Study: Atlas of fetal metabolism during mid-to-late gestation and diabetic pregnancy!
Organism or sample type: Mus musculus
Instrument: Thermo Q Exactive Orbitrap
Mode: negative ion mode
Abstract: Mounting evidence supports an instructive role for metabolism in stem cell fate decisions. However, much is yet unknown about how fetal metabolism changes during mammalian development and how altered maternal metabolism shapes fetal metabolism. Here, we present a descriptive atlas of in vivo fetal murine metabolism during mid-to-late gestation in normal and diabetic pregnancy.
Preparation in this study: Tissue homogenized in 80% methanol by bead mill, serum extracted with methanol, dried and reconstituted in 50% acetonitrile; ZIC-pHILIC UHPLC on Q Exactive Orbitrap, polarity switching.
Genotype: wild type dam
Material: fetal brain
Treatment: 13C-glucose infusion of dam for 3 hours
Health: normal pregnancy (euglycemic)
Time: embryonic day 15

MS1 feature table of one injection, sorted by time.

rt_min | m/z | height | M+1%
6.78 | 184.933 | 3.9e4 | -
6.78 | 222.055 | 3.9e4 | -
6.78 | 369.084 | 3.9e4 | -
6.78 | 250.049 | 3.7e4 | -
6.78 | 214.995 | 3.7e4 | -
6.78 | 290.990 | 3.5e4 | -
6.78 | 171.076 | 3.3e4 | -
6.78 | 94.969 | 3.2e4 | -
6.78 | 228.955 | 3.2e4 | -
6.78 | 72.992 | 3.2e4 | -
6.78 | 247.003 | 3.0e4 | -
6.78 | 174.007 | 2.9e4 | -
6.78 | 129.002 | 2.8e4 | -
6.83 | 115.002 | 2.4e5 | -
6.83 | 195.080 | 2.3e5 | -
6.83 | 391.108 | 2.1e5 | -
6.83 | 72.008 | 2.0e5 | -
6.83 | 381.030 | 1.9e5 | 17
6.83 | 276.094 | 1.7e5 | -
6.83 | 401.056 | 1.7e5 | 21
6.83 | 74.023 | 1.7e5 | -
6.83 | 395.011 | 1.7e5 | -
6.83 | 256.049 | 1.2e5 | -
6.83 | 384.118 | 1.1e5 | -
6.83 | 227.034 | 1.1e5 | -
6.83 | 158.042 | 1.1e5 | -
6.83 | 247.049 | 1.1e5 | -
6.83 | 195.057 | 1.0e5 | -
6.83 | 369.015 | 1.0e5 | -
6.83 | 328.124 | 9.9e4 | -
6.83 | 184.060 | 9.2e4 | -
6.83 | 298.028 | 9.2e4 | -
6.83 | 377.129 | 8.8e4 | -
6.83 | 391.135 | 8.7e4 | -
6.83 | 321.096 | 8.6e4 | -
6.83 | 300.119 | 7.4e4 | -
6.83 | 405.087 | 7.2e4 | -
6.83 | 114.029 | 6.5e4 | -
6.83 | 119.047 | 6.4e4 | -
6.83 | 209.065 | 6.3e4 | -
6.83 | 376.004 | 6.1e4 | -
6.83 | 134.044 | 5.4e4 | -
6.83 | 321.000 | 5.4e4 | -
6.83 | 130.013 | 5.2e4 | -
6.83 | 184.967 | 4.4e4 | -
6.83 | 394.015 | 4.2e4 | -
6.83 | 88.003 | 3.9e4 | -
6.83 | 222.024 | 3.4e4 | -
6.83 | 191.038 | 3.3e4 | -
6.83 | 228.901 | 3.2e4 | -
6.83 | 229.032 | 3.2e4 | -
6.83 | 129.036 | 2.9e4 | -
6.83 | 382.061 | 2.9e4 | -
6.83 | 208.045 | 2.9e4 | -
6.88 | 118.015 | 1.9e5 | -
6.88 | 309.093 | 1.6e5 | -
6.88 | 431.103 | 1.4e5 | -
6.88 | 433.112 | 1.1e5 | -
6.88 | 449.113 | 8.4e4 | -
6.88 | 405.124 | 8.2e4 | -
6.88 | 177.039 | 7.9e4 | -
6.88 | 198.060 | 7.9e4 | -
6.88 | 201.070 | 6.7e4 | -
6.88 | 398.098 | 6.2e4 | -
6.88 | 298.113 | 6.0e4 | -
6.88 | 395.062 | 5.8e4 | -
6.88 | 386.093 | 5.1e4 | -
6.88 | 227.029 | 4.8e4 | -
6.88 | 413.109 | 4.5e4 | -
6.88 | 118.032 | 4.1e4 | -
6.88 | 94.992 | 3.5e4 | -
6.88 | 112.011 | 2.6e4 | -
6.88 | 215.055 | 2.6e4 | -
6.93 | 381.071 | 2.3e5 | -
6.93 | 521.031 | 1.9e5 | -
6.93 | 314.018 | 1.8e5 | -
6.93 | 443.120 | 1.7e5 | -
6.93 | 195.123 | 1.5e5 | -
6.93 | 366.120 | 8.9e4 | -
6.93 | 646.047 | 8.2e4 | -
6.93 | 369.066 | 6.7e4 | -
6.93 | 383.099 | 6.0e4 | -
6.93 | 195.014 | 5.2e4 | -
6.99 | 190.031 | 2.4e5 | -
6.99 | 320.065 | 2.2e5 | -
6.99 | 306.086 | 2.0e5 | -
6.99 | 334.080 | 1.2e5 | -
6.99 | 231.098 | 1.1e5 | -
6.99 | 168.042 | 1.0e5 | -
6.99 | 194.976 | 9.9e4 | -
6.99 | 221.066 | 3.9e4 | -
6.99 | 229.082 | 3.0e4 | -
7.04 | 254.033 | 8.8e4 | -
7.09 | 999.108 | 1.9e5 | -
7.09 | 106.979 | 1.4e5 | -
7.09 | 182.934 | 1.1e5 | -
7.09 | 249.075 | 1.1e5 | -
7.09 | 81.951 | 9.3e4 | -
7.09 | 756.152 | 8.9e4 | -
7.14 | 304.070 | 2.0e5 | -
7.14 | 167.996 | 1.8e5 | -
7.14 | 334.044 | 1.5e5 | -
7.14 | 149.985 | 1.3e5 | -
7.14 | 376.031 | 1.2e5 | -
7.14 | 253.013 | 1.2e5 | -
7.14 | 226.047 | 1.1e5 | -
7.14 | 207.989 | 1.1e5 | -
7.14 | 96.976 | 9.8e4 | -
7.14 | 128.001 | 8.1e4 | -
7.14 | 272.999 | 7.8e4 | -
7.18 | 880.148 | 1.9e5 | -
7.18 | 126.039 | 1.8e5 | -
7.18 | 423.094 | 1.4e5 | -
7.18 | 182.991 | 1.1e5 | -
7.18 | 294.028 | 1.0e5 | -
7.18 | 299.101 | 9.2e4 | -
7.18 | 128.006 | 8.7e4 | -
7.18 | 93.971 | 8.2e4 | -
7.18 | 182.896 | 8.1e4 | -
7.18 | 310.090 | 6.7e4 | -
7.18 | 341.071 | 5.8e4 | -
7.18 | 302.070 | 5.7e4 | -
7.23 | 315.049 | 2.5e5 | -
7.23 | 88.060 | 2.1e5 | -
7.23 | 761.188 | 2.1e5 | -
7.23 | 278.997 | 1.8e5 | -
7.23 | 596.083 | 1.5e5 | -
7.23 | 363.073 | 1.4e5 | -
7.23 | 124.079 | 1.4e5 | -
7.23 | 182.936 | 1.2e5 | -
7.23 | 183.027 | 9.9e4 | -
7.23 | 78.957 | 7.0e4 | -
7.23 | 286.977 | 6.9e4 | -
7.23 | 248.993 | 6.8e4 | -
7.28 | 277.058 | 2.5e5 | -
7.28 | 299.031 | 2.5e5 | -
7.28 | 112.986 | 2.4e5 | -
7.28 | 88.061 | 1.8e5 | -
7.28 | 88.047 | 1.7e5 | -
7.28 | 238.019 | 1.6e5 | -
7.28 | 550.067 | 1.1e5 | -
7.28 | 236.004 | 1.0e5 | -
7.28 | 89.036 | 9.8e4 | -
7.28 | 912.128 | 8.7e4 | -
7.28 | 353.095 | 8.7e4 | -
7.28 | 402.163 | 8.6e4 | -
7.28 | 88.050 | 7.5e4 | -
7.28 | 88.033 | 6.5e4 | -
7.28 | 73.567 | 5.3e4 | -
7.33 | 392.200 | 2.3e5 | -
7.33 | 145.041 | 2.2e5 | -
7.33 | 556.121 | 2.1e5 | -
7.33 | 425.053 | 1.6e5 | -
7.33 | 182.898 | 1.4e5 | -
7.33 | 182.988 | 1.1e5 | -
7.33 | 477.124 | 1.1e5 | -
7.33 | 321.104 | 1.0e5 | -
7.33 | 341.149 | 1.0e5 | -
7.33 | 350.881 | 9.9e4 | -
7.33 | 351.125 | 9.5e4 | -
7.33 | 681.136 | 9.2e4 | -
7.33 | 382.062 | 8.8e4 | -
7.33 | 299.899 | 8.4e4 | -
7.33 | 319.078 | 7.8e4 | -
7.33 | 91.030 | 4.9e4 | -
7.33 | 158.056 | 4.2e4 | -
7.38 | 175.011 | 2.5e5 | -
7.38 | 152.043 | 2.5e5 | -
7.38 | 276.130 | 2.4e5 | -
7.38 | 145.106 | 2.3e5 | -
7.38 | 145.054 | 2.1e5 | -
7.38 | 130.100 | 2.1e5 | -
7.38 | 562.177 | 2.0e5 | -
7.38 | 125.016 | 2.0e5 | -
7.38 | 121.039 | 1.5e5 | -
7.38 | 349.065 | 1.5e5 | -
7.38 | 145.066 | 1.4e5 | -
7.38 | 278.033 | 1.4e5 | -
7.38 | 201.020 | 1.4e5 | -
7.38 | 304.078 | 1.2e5 | -
7.38 | 337.088 | 1.2e5 | -
7.38 | 407.199 | 1.1e5 | -
7.38 | 369.055 | 9.6e4 | -
7.38 | 322.088 | 9.4e4 | -
7.38 | 283.113 | 9.2e4 | -
7.38 | 292.058 | 8.9e4 | -
7.38 | 767.243 | 8.3e4 | -
7.38 | 322.020 | 8.1e4 | -
7.38 | 88.043 | 8.1e4 | -
7.38 | 91.242 | 8.0e4 | -
7.38 | 130.013 | 7.6e4 | -
7.38 | 413.155 | 5.8e4 | -
7.38 | 157.049 | 4.5e4 | -
7.38 | 284.267 | 4.3e4 | -
7.43 | 522.086 | 2.4e5 | 25
7.43 | 113.034 | 2.4e5 | -
7.43 | 146.058 | 2.2e5 | -
7.43 | 112.987 | 2.2e5 | -
7.43 | 228.080 | 2.0e5 | -
7.43 | 174.989 | 1.8e5 | -
7.43 | 73.568 | 1.2e5 | -
7.43 | 150.077 | 1.1e5 | -
7.43 | 83.012 | 8.8e4 | -
7.43 | 125.034 | 8.6e4 | -
7.43 | 838.132 | 7.7e4 | -
7.43 | 85.999 | 7.0e4 | -
7.43 | 130.080 | 6.8e4 | -
7.43 | 374.052 | 4.8e4 | -
7.49 | 145.014 | 2.4e5 | -
7.49 | 145.081 | 2.2e5 | -
7.49 | 145.108 | 2.0e5 | -
7.49 | 365.134 | 1.4e5 | -
7.49 | 113.023 | 1.4e5 | -
7.49 | 167.042 | 1.2e5 | -
7.49 | 321.129 | 9.0e4 | -
7.49 | 341.050 | 6.4e4 | -
7.49 | 193.034 | 5.5e4 | -
7.54 | 471.103 | 2.0e5 | -
7.54 | 378.071 | 1.8e5 | -
7.54 | 155.064 | 8.2e4 | -
7.54 | 130.086 | 7.7e4 | -
7.54 | 197.055 | 7.2e4 | -
7.54 | 196.028 | 5.2e4 | -
7.54 | 163.060 | 4.8e4 | -
7.59 | 766.106 | 1.8e5 | 28
7.59 | 254.697 | 1.3e5 | -
7.59 | 219.069 | 1.3e5 | -
7.59 | 306.129 | 1.2e5 | -
7.59 | 253.001 | 1.2e5 | -
7.59 | 221.076 | 1.0e5 | -
7.59 | 556.103 | 7.2e4 | -
7.59 | 175.060 | 4.6e4 | -
7.64 | 337.077 | 2.5e5 | -
7.64 | 375.036 | 2.0e5 | 17
7.64 | 146.022 | 1.2e5 | -
7.64 | 393.047 | 1.1e5 | -
7.64 | 220.073 | 1.0e5 | -
7.64 | 453.072 | 7.6e4 | -
7.64 | 265.019 | 6.6e4 | -
7.64 | 306.110 | 5.6e4 | -
7.64 | 299.023 | 5.1e4 | -
7.64 | 143.045 | 4.9e4 | -
7.64 | 166.021 | 4.7e4 | -
7.64 | 172.957 | 4.6e4 | -
7.64 | 384.049 | 4.4e4 | -
7.64 | 123.901 | 4.2e4 | -
7.69 | 313.128 | 2.5e5 | -
7.69 | 272.088 | 2.4e5 | -
7.69 | 328.057 | 2.0e5 | -
7.69 | 324.084 | 1.9e5 | -
7.69 | 264.108 | 1.9e5 | -
7.69 | 481.099 | 1.3e5 | -
7.69 | 153.531 | 1.1e5 | -
7.69 | 135.539 | 1.0e5 | -
7.69 | 129.539 | 9.3e4 | -
7.69 | 175.009 | 8.8e4 | -
7.69 | 339.062 | 7.8e4 | -
7.69 | 339.084 | 7.4e4 | -
7.69 | 498.101 | 6.2e4 | -
7.69 | 153.065 | 4.5e4 | -
7.69 | 295.093 | 4.3e4 | -
7.69 | 380.082 | 3.8e4 | -
7.69 | 291.077 | 3.3e4 | -
7.74 | 305.937 | 2.4e5 | -
7.74 | 307.114 | 2.2e5 | -
7.74 | 292.079 | 1.9e5 | -
7.74 | 323.080 | 1.9e5 | -
7.74 | 130.999 | 1.8e5 | -
7.74 | 306.061 | 1.7e5 | -
7.74 | 306.139 | 1.6e5 | -
7.74 | 340.078 | 1.6e5 | -
7.74 | 444.171 | 1.4e5 | -
7.74 | 328.127 | 1.3e5 | -
7.74 | 281.044 | 1.3e5 | -
7.74 | 306.099 | 1.0e5 | -
7.74 | 96.957 | 9.6e4 | -
7.74 | 76.519 | 9.5e4 | -
7.74 | 191.065 | 9.0e4 | -
7.74 | 225.098 | 7.6e4 | -
7.74 | 796.224 | 7.3e4 | 69
7.74 | 353.072 | 7.1e4 | -
7.74 | 358.090 | 6.7e4 | -
7.74 | 192.069 | 5.9e4 | -
7.74 | 305.998 | 5.6e4 | -
7.74 | 306.047 | 4.9e4 | -
7.74 | 254.078 | 3.2e4 | -
7.78 | 146.038 | 2.4e5 | -
7.78 | 74.023 | 2.2e5 | -
7.78 | 96.943 | 1.4e5 | -
7.78 | 243.960 | 1.4e5 | -
7.78 | 146.050 | 1.4e5 | -
7.78 | 148.005 | 1.4e5 | -
7.78 | 147.002 | 1.3e5 | -
7.78 | 146.068 | 9.3e4 | -
7.78 | 169.030 | 7.0e4 | -
7.78 | 341.082 | 6.5e4 | -
7.78 | 214.080 | 5.2e4 | -
7.78 | 289.070 | 5.1e4 | -
7.78 | 149.006 | 4.8e4 | -
7.78 | 166.016 | 4.1e4 | -
7.78 | 149.033 | 3.7e4 | -
7.78 | 102.063 | 3.1e4 | -
7.78 | 321.065 | 3.1e4 | -
7.78 | 324.093 | 3.0e4 | -
7.78 | 105.054 | 2.7e4 | -
7.84 | 146.052 | 1.1e5 | -
7.84 | 146.033 | 1.1e5 | -
7.84 | 361.100 | 9.8e4 | -
7.84 | 146.019 | 9.6e4 | -
7.84 | 149.048 | 8.8e4 | -
7.84 | 295.104 | 7.8e4 | -
7.84 | 152.001 | 6.6e4 | -
7.84 | 204.050 | 6.5e4 | -
7.84 | 544.166 | 5.6e4 | -
7.84 | 294.101 | 5.4e4 | -
7.84 | 363.107 | 5.2e4 | -
7.84 | 672.207 | 5.1e4 | -
7.84 | 271.060 | 5.0e4 | -
7.84 | 99.044 | 4.4e4 | -
7.84 | 144.065 | 4.2e4 | -
7.84 | 454.125 | 4.2e4 | -
7.84 | 140.010 | 3.3e4 | -
7.84 | 321.087 | 2.5e4 | -
7.88 | 244.071 | 1.9e5 | -
7.88 | 244.068 | 1.7e5 | -
7.88 | 105.065 | 1.5e5 | -
7.88 | 98.972 | 1.4e5 | -
7.88 | 154.026 | 1.4e5 | -
7.88 | 244.016 | 1.4e5 | -
7.88 | 247.093 | 1.4e5 | -
7.88 | 245.056 | 1.3e5 | -
7.88 | 226.047 | 1.2e5 | -
7.88 | 244.098 | 1.0e5 | -
7.88 | 659.229 | 9.3e4 | 67
7.88 | 146.031 | 8.9e4 | -
7.88 | 305.929 | 8.8e4 | -
7.88 | 293.098 | 8.1e4 | -
7.88 | 146.035 | 7.7e4 | -
7.88 | 250.092 | 7.6e4 | -
7.88 | 476.164 | 7.5e4 | -
7.88 | 244.111 | 6.6e4 | -
7.88 | 477.167 | 6.3e4 | -
7.88 | 242.079 | 6.1e4 | -
7.88 | 214.130 | 6.0e4 | -
7.88 | 214.013 | 5.5e4 | -
7.88 | 213.963 | 5.2e4 | -
7.88 | 167.034 | 5.2e4 | -
7.88 | 337.127 | 4.7e4 | -
7.88 | 317.087 | 4.2e4 | -
7.88 | 357.133 | 4.2e4 | -
7.88 | 287.100 | 3.4e4 | -
7.88 | 217.082 | 2.7e4 | -
7.94 | 135.039 | 2.5e5 | -
7.94 | 147.042 | 2.1e5 | -
7.94 | 148.098 | 2.1e5 | -
7.94 | 228.063 | 2.0e5 | -
7.94 | 96.942 | 2.0e5 | -
7.94 | 147.095 | 1.8e5 | -
7.94 | 148.002 | 1.6e5 | -
7.94 | 147.000 | 1.5e5 | -
7.94 | 183.029 | 1.4e5 | -
7.94 | 548.189 | 1.3e5 | -
7.94 | 96.965 | 1.1e5 | -
7.94 | 294.050 | 1.1e5 | -
7.94 | 180.951 | 1.1e5 | -
7.94 | 170.033 | 8.2e4 | -
7.94 | 512.176 | 7.0e4 | -
7.94 | 209.069 | 7.0e4 | -
7.94 | 149.103 | 6.8e4 | -
7.94 | 478.170 | 6.0e4 | -
7.94 | 102.027 | 5.4e4 | -
7.94 | 102.082 | 5.1e4 | -
7.94 | 136.042 | 4.6e4 | -
7.94 | 138.979 | 4.6e4 | -
7.94 | 266.040 | 4.4e4 | -
7.94 | 243.074 | 3.4e4 | -
7.94 | 410.026 | 3.2e4 | -
7.99 | 132.068 | 1.1e5 | -
7.99 | 96.978 | 8.2e4 | -
7.99 | 695.242 | 7.0e4 | -
7.99 | 174.059 | 7.0e4 | -
7.99 | 423.029 | 6.0e4 | -
7.99 | 244.008 | 5.1e4 | -
7.99 | 185.026 | 4.3e4 | -
7.99 | 213.016 | 4.2e4 | -
7.99 | 238.108 | 3.6e4 | -
7.99 | 299.055 | 3.0e4 | -
7.99 | 133.072 | 3.0e4 | -
7.99 | 389.095 | 2.2e4 | -
8.04 | 315.095 | 2.1e5 | 28
8.04 | 174.027 | 2.0e5 | -
8.04 | 272.053 | 1.8e5 | -
8.04 | 343.090 | 1.1e5 | -
8.04 | 343.126 | 8.4e4 | -
8.04 | 89.042 | 4.4e4 | -
8.04 | 315.080 | 3.9e4 | -
8.04 | 267.072 | 3.4e4 | -
8.04 | 343.075 | 3.0e4 | -
8.04 | 392.095 | 2.9e4 | -
8.04 | 157.060 | 2.9e4 | -
